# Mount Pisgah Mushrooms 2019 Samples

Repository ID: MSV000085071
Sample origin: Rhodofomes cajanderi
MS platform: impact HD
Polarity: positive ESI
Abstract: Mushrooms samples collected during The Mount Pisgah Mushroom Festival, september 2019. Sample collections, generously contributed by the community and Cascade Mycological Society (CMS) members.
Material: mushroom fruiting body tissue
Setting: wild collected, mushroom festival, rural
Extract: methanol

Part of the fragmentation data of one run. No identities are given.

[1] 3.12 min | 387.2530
257.1362 17
256.1525 51
225.1071 20
215.1224 62
214.1384 11
208.0804 20
202.0688 45
198.1134 16
197.1103 81
196.1266 24
160.0558 12
159.0644 43
146.0948 53
131.0941 54
129.0419 19
102.0277 14
86.0679 100
84.0155 18

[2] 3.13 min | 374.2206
261.1310 17
229.1391 55
229.1028 9
226.0909 9
217.1180 12
202.1077 10
202.0688 16
201.1058 100
183.0934 24
169.1130 14
166.0661 13
160.0547 12
156.0805 25
146.0951 54
141.0789 15
120.0563 35
86.0679 72
70.0340 18

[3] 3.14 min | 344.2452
245.1705 14
233.1351 7
201.1055 5
199.1261 12
185.1457 3
174.1131 4
173.1084 81
172.1320 7
171.1289 91
155.1018 2
147.0991 5
146.0952 100
128.0824 11
87.0270 5
86.0678 86
73.0535 3
72.0500 85
70.0348 2

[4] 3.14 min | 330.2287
217.1381 16
185.1093 11
158.1147 4
157.1123 56
147.0981 6
146.0954 90
87.0706 4
86.0679 100

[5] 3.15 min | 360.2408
273.1108 3
259.1884 3
247.1502 10
245.1628 3
229.1382 4
215.1219 7
197.1101 3
188.1284 7
187.1254 100
169.1126 6
152.0850 4
147.0985 4
146.0950 42
143.0951 7
142.1003 22
101.0443 8
86.0676 42
74.0295 4

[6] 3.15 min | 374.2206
229.1392 6
229.1023 3
217.1171 3
202.1085 8
201.1059 100
184.0784 8
183.0931 11
169.1133 4
166.0645 3
159.0644 2
156.0809 19
146.0951 24
142.0998 2
141.0793 11
138.0689 3
120.0574 5
86.0679 35
70.0341 3

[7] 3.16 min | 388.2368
257.1351 32
243.1185 14
225.1069 13
216.1268 8
215.1221 100
202.0686 16
198.1128 8
197.1105 84
170.0983 16
160.0547 10
159.0674 5
147.0991 6
146.0953 84
141.0425 6
120.0555 7
102.0283 17
86.0679 96
84.0161 15

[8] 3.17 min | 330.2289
328.1804 6
284.1523 2
259.1873 3
217.1381 7
185.1099 8
158.1156 3
157.1123 57
147.0986 4
146.0952 75
87.0711 5
86.0677 100

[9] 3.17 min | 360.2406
247.1507 24
229.1393 6
215.1223 10
197.1103 12
188.1286 7
187.1253 100
169.1134 15
152.0854 15
147.0985 7
146.0950 85
143.0961 6
142.0998 33
141.1160 3
125.0832 6
101.0440 7
87.0712 4
86.0677 63
74.0297 9

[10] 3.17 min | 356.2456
247.1510 3
244.1583 10
243.1553 100
211.1273 4
187.1252 11
183.1297 13
169.1134 2
152.0848 3
146.0955 25
142.1003 5
98.0324 2
86.0675 17
70.0342 21

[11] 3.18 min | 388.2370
386.1965 24
258.1395 7
257.1356 48
243.1191 22
225.1073 12
216.1266 8
215.1225 92
202.0689 12
199.1636 8
198.1133 6
197.1108 71
170.0981 6
159.0704 11
152.0865 6
146.0950 75
102.0277 26
86.0678 100
84.0158 11

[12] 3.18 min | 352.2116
352.2118 47
243.1556 100
211.1274 5
199.1154 2
183.1306 14
153.0171 3
149.0744 4
146.0954 16
120.0567 7
98.0335 3
86.0672 9
70.0343 29

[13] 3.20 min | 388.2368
386.1977 22
257.1353 34
243.1180 15
225.1059 8
216.1242 9
215.1218 67
202.0697 7
199.1624 9
198.1131 5
197.1107 65
147.0976 7
146.0954 63
142.1005 5
120.0557 9
102.0281 17
87.0700 6
86.0674 100
84.0145 8

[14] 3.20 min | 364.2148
329.0163 3
251.1236 8
193.1120 5
191.0974 8
185.1068 3
181.0846 9
180.0825 100
173.0747 3
163.0547 7
157.1119 30
157.0800 3
147.0227 3
137.0355 8
136.0374 3
131.0290 3
121.0588 9
120.0557 89
86.0678 49

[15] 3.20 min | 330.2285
312.0106 18
311.0074 70
301.0221 17
285.0249 8
284.0147 25
283.0116 75
273.0286 17
256.0176 20
255.0147 100
245.0285 6
231.0129 8
227.0163 9
211.0212 10
199.0205 5
171.0230 5
157.1115 16
146.0953 16
86.0679 36

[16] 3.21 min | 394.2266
281.1351 6
279.1613 5
233.1486 17
221.1126 3
188.1292 2
187.1250 28
181.0864 3
180.0823 28
169.1161 3
152.0855 3
142.1003 5
132.0784 2
121.0596 9
120.0556 100
103.0280 3
86.0678 32

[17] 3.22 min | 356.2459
259.1897 11
245.1731 4
244.1592 4
243.1559 54
211.1268 10
199.1623 21
184.1342 9
183.1300 100
147.0972 2
146.0956 30
137.0358 6
132.0787 6
114.0655 3
98.0344 3
86.0679 79
70.0344 58

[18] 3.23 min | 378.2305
378.2292 7
279.1581 6
219.1321 6
207.0954 24
183.1299 4
180.0821 38
173.1090 23
171.1292 19
163.0546 5
162.0702 7
155.0964 7
151.0163 5
146.0946 9
136.0385 5
121.0588 6
120.0557 100
86.0678 8
72.0500 20

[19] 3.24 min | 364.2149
251.1254 11
191.0995 6
185.1089 5
183.1293 5
181.0862 7
180.0827 89
163.0549 7
157.1123 20
156.1165 9
131.0258 2
121.0585 8
121.0407 4
120.0559 100
87.0719 4
86.0675 27
72.0498 4

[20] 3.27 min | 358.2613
259.1878 10
245.1713 2
243.1551 3
213.1429 8
199.1628 15
186.1487 4
185.1459 74
183.1295 7
183.0932 5
147.0975 3
146.0950 38
132.0782 7
87.0706 5
86.0677 100
72.0504 18
70.0342 5
69.0390 2

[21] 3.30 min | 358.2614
245.1712 8
213.1424 7
186.1479 3
185.1458 53
183.0924 3
147.0995 3
146.0951 44
87.0716 6
86.0678 100
72.0502 17

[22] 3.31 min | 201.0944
185.1016 2
137.0726 10
123.0543 3
119.0611 14
115.0286 4
109.0756 28
105.0185 4
96.0622 9
95.0581 100
94.0460 3
93.0423 29
91.0262 30
91.0058 2
81.0392 8
79.0258 6
77.0086 3
71.0173 4
67.0235 15

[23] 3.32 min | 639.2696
441.1960 3
441.1643 5
440.2247 3
440.1620 19
439.2272 7
439.1584 100
437.1751 2
436.1782 2
381.2436 4
380.2457 10
276.0697 8
275.0670 71
258.0603 6
257.0557 50
240.0487 5
239.0441 31
120.0552 2

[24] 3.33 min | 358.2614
259.1872 14
245.1698 4
213.1425 9
199.1610 4
186.1488 7
185.1456 69
147.0979 6
146.0954 60
107.0598 3
93.0426 3
87.0712 5
86.0677 100
81.0401 2
72.0501 30

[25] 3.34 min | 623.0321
623.0319 100
558.0145 27
541.0074 9
540.0027 84
477.9850 29
475.9901 16
457.9793 5
455.9825 13
415.9677 9
413.9698 11
399.1973 10
393.9633 18
381.1871 11
380.2442 6
351.9528 6
339.2060 5
331.9437 11
289.9308 5

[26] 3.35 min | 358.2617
245.1710 8
213.1438 7
186.1488 4
185.1460 63
147.0979 3
146.0953 52
119.0602 2
87.0706 6
86.0678 100
72.0502 28

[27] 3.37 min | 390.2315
293.1755 3
279.1581 9
243.1547 11
233.1481 8
217.1172 11
213.1424 5
185.1460 32
183.0907 5
180.0820 38
169.1130 8
146.0949 8
132.0786 7
121.0589 8
121.0402 4
120.0559 100
86.0679 49
72.0507 6
70.0341 6

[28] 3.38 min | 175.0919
160.0668 32
155.0387 11
143.0627 17
142.0548 15
141.0472 17
131.0616 41
130.0517 11
129.0461 100
128.0380 42
118.0163 30
117.0444 9
116.0366 28
115.0288 27
105.0433 12
104.0352 12
103.0283 6
91.0262 30
90.0180 20

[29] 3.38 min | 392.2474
279.1587 7
269.0659 7
243.1567 8
233.1482 13
217.1200 13
185.1448 17
180.0815 23
175.0925 15
169.1129 12
160.0675 14
146.0945 10
145.0783 9
131.0608 10
121.0591 9
120.0559 100
86.0680 36
72.0505 7
70.0338 7

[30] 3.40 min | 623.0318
623.0311 100
558.0153 27
541.0079 8
540.0037 82
477.9848 31
475.9911 18
457.9807 4
455.9821 16
415.9666 10
413.9704 13
393.9625 15
353.9438 4
351.9529 5
331.9449 11
289.9307 6

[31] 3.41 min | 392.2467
293.1733 4
279.1575 4
245.1128 4
233.1523 9
219.1316 7
217.1205 19
185.1460 24
180.0823 32
172.0946 16
169.1132 24
146.0948 10
132.0779 10
124.0867 7
121.0575 7
120.0559 100
104.0264 6
86.0676 39
72.0507 9

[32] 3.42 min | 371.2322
371.2323 42
369.2191 7
369.1808 7
260.1884 3
259.1875 9
227.1595 5
219.0843 3
203.0874 3
200.1660 11
199.1627 57
191.0176 3
147.0958 7
146.0952 28
129.0772 4
123.0524 2
119.0621 3
87.0705 4
86.0679 100

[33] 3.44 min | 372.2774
370.1918 4
259.1875 11
259.0710 3
227.1601 5
209.0323 3
200.1670 5
199.1624 54
191.0155 15
147.0994 2
146.0945 30
145.0793 2
87.0715 7
86.0677 100

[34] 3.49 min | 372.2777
259.1875 6
227.1598 5
200.1646 4
199.1627 41
197.1116 7
147.0985 2
146.0955 25
129.0409 3
87.0717 3
86.0678 100
84.0144 3

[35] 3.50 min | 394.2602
394.2585 100
392.2699 9
392.2036 37
321.0349 4
278.1238 7
269.0686 6
241.0742 4
219.1308 14
171.0982 4
152.0482 15
147.0976 4
146.0953 6
143.0629 3
135.0595 4
124.0512 27
120.0560 66
86.0678 4
72.0502 5

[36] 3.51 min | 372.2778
370.2578 5
259.1871 13
227.1592 7
200.1667 4
199.1623 48
197.1113 3
147.0974 3
146.0954 48
87.0724 7
86.0678 100

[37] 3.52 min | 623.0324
623.0314 100
559.0168 4
558.0143 27
541.0076 11
540.0035 88
477.9857 34
475.9898 20
457.9789 5
455.9831 15
415.9654 10
413.9707 11
393.9638 14
373.9578 4
353.9446 4
351.9506 7
331.9455 8
289.9306 6

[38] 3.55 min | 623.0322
623.0317 100
558.0164 27
541.0075 10
540.0037 87
477.9856 32
475.9887 16
457.9791 4
455.9823 16
415.9680 11
413.9712 11
393.9627 16
351.9521 5
331.9438 9
289.9321 6

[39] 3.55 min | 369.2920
367.2372 100
367.1635 3
349.2249 3
237.0937 2
197.1121 3
161.1119 3
157.0802 3
149.0746 3
146.0957 3
139.0878 2
133.0761 3
131.0614 4
123.0930 3
121.0767 12
120.0572 5
109.0748 3
95.0578 5
86.0685 11

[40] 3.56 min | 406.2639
404.1766 3
294.1734 3
293.1755 8
261.1428 4
233.1481 20
223.0090 4
199.1639 9
197.1088 4
180.0823 16
147.0960 3
146.0950 25
129.0450 4
121.0596 11
121.0392 3
120.0557 100
103.0274 4
87.0727 3
86.0675 36

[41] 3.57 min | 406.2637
294.1778 2
293.1742 15
261.1437 4
234.1512 3
233.1491 19
223.0067 3
199.1621 4
197.1111 4
191.0176 3
180.0827 9
147.0968 4
146.0954 23
145.0783 2
121.0584 8
120.0559 100
86.0677 31

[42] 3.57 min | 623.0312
623.0314 100
558.0160 27
541.0048 7
540.0035 87
477.9836 34
475.9901 17
457.9787 5
455.9823 15
415.9669 11
413.9709 9
393.9647 17
351.9519 6
331.9437 12
291.9249 4
289.9316 5

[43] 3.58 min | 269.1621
233.1378 14
224.1844 19
187.1286 24
177.1075 28
160.0993 14
159.0953 100
157.0803 22
145.0773 43
139.0882 15
139.0524 31
133.0773 14
131.0626 20
121.0768 93
119.0608 24
95.0578 20
93.0429 49
81.0401 18
79.0243 28

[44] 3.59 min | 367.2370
367.2373 30
365.2215 100
349.2249 2
348.2149 5
347.2104 35
305.1952 3
304.2214 3
303.2187 19
189.0719 2
145.0779 2
135.0927 2
121.0766 5
119.0606 2
107.0591 2

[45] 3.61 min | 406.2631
389.2580 8
378.2608 6
377.2580 24
365.2227 7
293.1743 6
285.0628 14
261.1442 5
234.1514 5
233.1491 32
189.0731 6
146.0952 23
143.0628 3
121.0589 10
120.0563 100
109.0749 4
107.0594 2
103.0284 3
86.0682 29

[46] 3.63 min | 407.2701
407.2704 100
405.2539 5
405.1819 2
389.2593 3
378.2630 1
377.2604 5
365.2238 1
285.0636 9
259.1882 2
234.1525 2
233.1490 12
161.0733 1
146.0947 7
121.0600 5
120.0559 49
109.0734 1
103.0283 2
86.0677 11

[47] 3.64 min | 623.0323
623.0322 100
558.0158 29
541.0051 11
540.0034 92
477.9851 35
475.9908 19
457.9796 5
455.9819 18
415.9670 10
413.9702 9
393.9657 16
353.9459 5
351.9510 6
333.9388 4
331.9442 9
289.9317 4
269.9258 4
125.9670 4

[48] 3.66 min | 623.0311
623.0329 100
559.0173 5
558.0151 27
541.0070 9
540.0032 82
477.9859 30
475.9904 16
457.9781 4
455.9812 16
415.9656 9
413.9694 9
393.9633 14
351.9508 6
331.9445 7
289.9316 5

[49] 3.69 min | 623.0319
623.0308 100
558.0151 31
541.0081 9
540.0041 94
477.9857 31
475.9898 17
457.9800 5
455.9827 16
415.9669 12
413.9710 11
393.9632 18
363.2055 13
351.9520 6
331.9434 11
289.9305 4

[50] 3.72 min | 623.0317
623.0316 100
558.0145 25
541.0084 8
540.0042 79
477.9844 30
475.9902 16
457.9774 6
455.9833 15
415.9666 12
413.9713 12
393.9641 18
351.9505 6
331.9447 8
311.9372 4

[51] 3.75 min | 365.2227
365.2203 83
363.2058 88
345.1945 100
213.1085 26
171.0986 25
161.0759 27
159.0951 24
159.0607 26
157.0807 27
147.0956 41
145.0793 53
143.0636 30
135.0929 35
133.0779 44
119.0610 40
107.0579 30
105.0424 47
93.0420 32

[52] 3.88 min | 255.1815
243.0457 10
242.0422 100
223.1317 3
214.0457 14
211.0584 4
185.0790 4
159.0977 3
158.0512 3
155.0638 5
145.0768 5
135.0645 4
131.0619 3
125.0707 6
121.0766 6
119.0601 7
105.0440 5
95.0574 3
93.0424 6

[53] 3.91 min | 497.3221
482.3309 25
481.3273 100
464.3199 7
463.3163 28
453.3315 3
445.3044 5
356.2581 5
355.2540 27
338.2468 3
337.2429 13
327.1861 6
273.1720 18
255.1605 11
215.1263 5
203.1258 3
201.1101 7
153.0694 20
121.0764 6

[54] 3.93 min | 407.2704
407.2700 100
405.2547 6
389.2591 1
379.2665 1
378.2614 3
377.2580 14
375.2458 1
191.0144 1
171.0975 1
155.0637 1
147.0956 1
136.0385 1
123.0937 1
121.0779 1
95.0592 1
93.0419 1

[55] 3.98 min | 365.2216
365.2208 69
363.2437 8
363.2050 19
348.2136 13
347.2108 100
183.0967 6
175.0920 6
173.1104 4
163.0924 4
159.0954 5
153.0714 7
147.0954 10
133.0773 5
123.0585 6
121.0747 6
119.0621 5
109.0776 4
107.0592 10

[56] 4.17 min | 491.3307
491.3294 30
489.3148 100
474.3221 3
473.3168 9
472.3085 8
471.3037 31
427.3130 4
311.2259 2

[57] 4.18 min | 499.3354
481.3270 77
465.3315 70
439.3051 57
437.2963 72
351.2236 100
343.2168 68
325.2058 90
187.1296 76
185.1132 72
173.1124 88
171.0961 59
161.1102 57
159.0955 70
153.0694 66
147.0951 65
145.0785 59
135.0935 63
121.0758 70

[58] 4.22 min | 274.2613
274.2614 100
257.2528 3
256.2502 18
255.0887 1
230.2331 3
212.2187 2
200.0249 2
199.0218 4
143.0648 1
135.0209 1
119.0633 1
106.0603 10
105.0436 1
102.0646 4
89.0508 1
88.0472 9
79.0232 1
70.0344 3

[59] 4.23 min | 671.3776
671.3779 100
669.3419 7
668.3558 4
629.3329 4
627.3121 7
569.3028 11
539.2935 4
537.2799 6
511.3049 5
510.3262 38
509.3207 89
481.3289 4
311.2281 5
235.1571 5
174.0553 4
153.0658 4
115.0614 5
95.0577 5

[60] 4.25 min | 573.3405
571.3224 100
553.3118 8
452.3203 4
451.3144 9
433.3034 10
373.2295 4
355.2189 6
296.2345 8
295.2299 19
293.2153 6
213.1465 7
211.1315 4
199.1305 13
187.1297 5
173.1127 4
171.0979 4
159.0953 4
121.0761 4

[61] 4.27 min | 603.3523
499.3384 49
482.3311 33
481.3271 85
464.3194 31
463.3152 74
453.3316 45
435.3204 37
355.2542 62
337.2429 56
309.2464 47
177.1441 37
175.1286 93
161.1115 42
153.0695 98
149.1102 29
147.0950 54
135.0936 39
133.0776 100

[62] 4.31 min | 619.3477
617.3680 33
585.3400 14
567.3304 19
558.0173 30
540.0032 100
497.3224 15
486.3254 17
485.3222 47
477.9863 38
475.9887 20
463.3152 26
455.9821 17
441.2582 16
439.3143 18
393.9660 19
337.2430 16
259.1560 16
153.0694 28

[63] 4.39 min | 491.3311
491.3308 100
489.3146 20
473.3207 4
453.3220 2
452.3187 3
424.3220 2
338.2450 2
312.2307 5
311.2268 3
187.1295 1
185.1125 2
174.1170 1
173.1145 2
171.0969 2
159.0953 2
133.0768 1
121.0770 3
107.0595 2

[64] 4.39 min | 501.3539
501.3511 10
499.3383 57
482.3308 29
481.3278 100
465.3307 10
463.3167 31
355.2549 28
337.2433 15
311.2263 16
309.2107 15
273.1726 22
255.1605 13
245.1755 35
231.1593 10
201.1097 12
173.1128 10
153.0697 26
121.0765 14

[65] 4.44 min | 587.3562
587.3568 100
585.3397 69
567.3305 80
483.3412 49
481.3254 43
466.3344 39
465.3316 94
464.3175 37
463.3168 100
425.2973 35
321.2478 52
239.1641 43
201.1464 39
187.1296 43
185.1136 39
153.0694 88
147.0941 42
121.0762 43

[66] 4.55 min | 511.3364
511.3355 100
509.3201 11
454.3360 9
453.3307 32
435.3209 9
407.3249 7
392.2414 6
311.2261 28
309.2088 7
293.2142 6
245.1741 7
229.1793 8
185.1124 7
173.1129 12
171.0972 6
159.0960 8
147.0944 7
121.0767 10

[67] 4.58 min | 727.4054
727.4058 98
725.3903 18
667.3817 5
568.3734 6
567.3615 25
566.3517 36
565.3483 100
564.3438 6
563.3354 14
505.3297 5
468.3541 6
467.3489 14
461.3381 4
437.1894 5
405.2549 9
337.2635 9
311.2259 6
124.0144 6

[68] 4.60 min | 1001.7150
686.3986 7
685.3953 13
501.3534 11
484.3457 12
483.3430 39
481.3269 21
471.3410 7
469.3286 7
467.3410 8
466.3360 32
465.3319 96
463.3166 10
454.3353 36
453.3321 100
435.3226 12
313.2418 10
311.2261 11
153.0694 29

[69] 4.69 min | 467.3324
465.3302 9
449.3010 8
311.2257 21
310.2143 26
309.2101 100
295.2295 7
294.1849 6
185.1130 6
173.1127 8
171.0965 6
161.1117 7
159.0952 10
147.0941 6
145.0791 7
133.0778 6
121.0768 6
109.0746 7
107.0592 8

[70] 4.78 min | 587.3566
567.3307 33
484.3466 33
483.3425 100
481.3269 79
465.3314 45
463.3170 59
453.3309 42
337.2430 32
323.2634 43
319.2316 41
309.2469 34
187.1297 41
185.1135 31
173.1129 35
171.0961 32
153.0697 69
135.0936 46
121.0767 36

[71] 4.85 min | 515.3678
515.3679 100
513.3523 1
497.3574 1
435.3193 1
295.2310 1
263.1470 1
185.1142 1
184.0546 8
173.1117 1
124.9757 1
121.0769 1
104.0805 2

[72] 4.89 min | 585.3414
585.3420 14
482.3310 38
481.3275 100
359.2136 12
345.1966 8
323.2632 26
241.1804 20
215.1629 9
201.1465 15
199.1302 10
187.1296 13
185.1138 8
175.1285 11
173.1124 8
161.1117 8
135.0935 18
133.0778 8
121.0766 11

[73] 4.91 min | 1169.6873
588.3589 8
587.3546 26
586.3450 35
585.3414 100
570.3494 13
569.3462 42
567.3294 11
551.3356 8
483.3394 9
482.3315 23
481.3281 74
466.3355 22
465.3323 75
463.3164 15
447.3212 14
369.2348 7
339.2595 10
153.0694 7

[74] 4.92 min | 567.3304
466.3357 26
465.3321 100
447.3206 10
426.2666 9
425.2629 36
322.2508 15
321.2478 67
253.1815 15
239.1646 41
227.1637 8
225.1470 10
201.1464 9
199.1302 14
187.1296 15
185.1138 20
183.0977 9
153.0694 17
129.0309 15
